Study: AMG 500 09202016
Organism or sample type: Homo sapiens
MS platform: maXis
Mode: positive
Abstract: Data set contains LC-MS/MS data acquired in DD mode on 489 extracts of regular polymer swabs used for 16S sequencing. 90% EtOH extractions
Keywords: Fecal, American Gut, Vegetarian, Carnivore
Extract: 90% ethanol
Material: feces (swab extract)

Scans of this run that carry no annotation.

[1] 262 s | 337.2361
81.0652 ... 4, 84.0791 ... 6, 85.0995 ... 4, 93.0663 ... 5, 109.0992 ... 4, 135.1255 ... 4, 172.9947 ... 4, 195.0975 ... 6, 198.2218 ... 4, 200.0087 ... 4, 212.1242 ... 5, 255.1022 ... 5, 335.2140 ... 10, 337.2367 ... 100

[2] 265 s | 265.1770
95.0477 ... 11, 127.0696 ... 17, 135.0403 ... 10, 136.9955 ... 14, 147.1157 ... 6, 202.1111 ... 9, 204.0786 ... 12, 228.1230 ... 14, 230.1508 ... 14, 231.1547 ... 11, 247.8679 ... 11, 263.1758 ... 10, 263.2370 ... 15, 265.1742 ... 100

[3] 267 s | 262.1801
133.1044 ... 1, 173.0837 ... 2, 188.1049 ... 3, 199.1695 ... 1, 214.1244 ... 2, 215.1274 ... 3, 229.1463 ... 19, 230.1491 ... 3, 244.1697 ... 31, 245.1746 ... 3, 262.1806 ... 100

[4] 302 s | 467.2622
81.0706 ... 1, 95.0861 ... 1, 98.9812 ... 1, 135.1173 ... 1, 205.1956 ... 1, 287.1977 ... 1, 327.2871 ... 5, 328.2936 ... 2, 347.2159 ... 4, 353.1587 ... 2, 407.2396 ... 14, 408.2444 ... 2, 465.2800 ... 7, 467.2624 ... 100

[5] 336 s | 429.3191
95.0866 ... 1, 119.0858 ... 1, 120.0814 ... 1, 122.0704 ... 1, 133.0993 ... 1, 165.0906 ... 15, 166.0494 ... 2, 166.0921 ... 2, 186.1147 ... 1, 275.2855 ... 1, 409.3476 ... 1, 427.2954 ... 3, 427.3616 ... 1, 429.3198 ... 100

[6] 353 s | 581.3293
81.0698 ... 3, 89.0573 ... 3, 119.0844 ... 3, 133.0842 ... 4, 401.2664 ... 3, 402.2606 ... 2, 461.2916 ... 3, 521.3080 ... 7, 579.3522 ... 80, 581.3297 ... 100

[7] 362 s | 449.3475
123.0430 ... 3, 136.0759 ... 14, 165.0546 ... 5, 182.0806 ... 10, 255.2321 ... 100, 256.2346 ... 14, 447.2713 ... 10, 447.3064 ... 7

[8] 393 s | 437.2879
89.0576 ... 2, 95.0840 ... 3, 97.0997 ... 3, 98.9830 ... 36, 109.0983 ... 4, 116.9943 ... 5, 133.0849 ... 3, 152.0749 ... 2, 319.2984 ... 3, 377.2656 ... 16, 378.2690 ... 2, 418.3712 ... 2, 435.3070 ... 35, 437.2884 ... 100

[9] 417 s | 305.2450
81.0673 ... 9, 91.0533 ... 8, 95.0854 ... 12, 109.0996 ... 14, 110.1037 ... 10, 122.1070 ... 10, 131.0769 ... 11, 150.1338 ... 10, 153.0738 ... 11, 162.1363 ... 9, 169.0713 ... 12, 285.2591 ... 23, 286.2586 ... 20, 305.2469 ... 100

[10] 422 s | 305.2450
79.0546 ... 8, 125.0954 ... 5, 129.0686 ... 7, 130.0688 ... 7, 135.1150 ... 7, 157.1031 ... 7, 170.0060 ... 7, 176.0597 ... 6, 224.1629 ... 5, 229.1392 ... 5, 230.1390 ... 5, 303.1900 ... 8, 303.2149 ... 5, 305.2461 ... 100

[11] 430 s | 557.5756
81.0861 ... 13, 95.1053 ... 27, 109.1243 ... 9, 121.1277 ... 15, 123.1415 ... 15, 131.1139 ... 9, 133.1136 ... 9, 167.1412 ... 15, 279.2920 ... 11, 311.3615 ... 18, 315.3732 ... 13, 317.3884 ... 11, 539.5626 ... 11, 557.5751 ... 100

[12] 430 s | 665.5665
89.0766 ... 3, 95.1028 ... 3, 283.3248 ... 9, 425.4257 ... 4, 483.4808 ... 3, 485.4642 ... 12, 486.4723 ... 5, 545.4976 ... 11, 546.4982 ... 5, 605.5302 ... 9, 662.5907 ... 3, 662.6219 ... 3, 663.5831 ... 19, 665.5663 ... 100
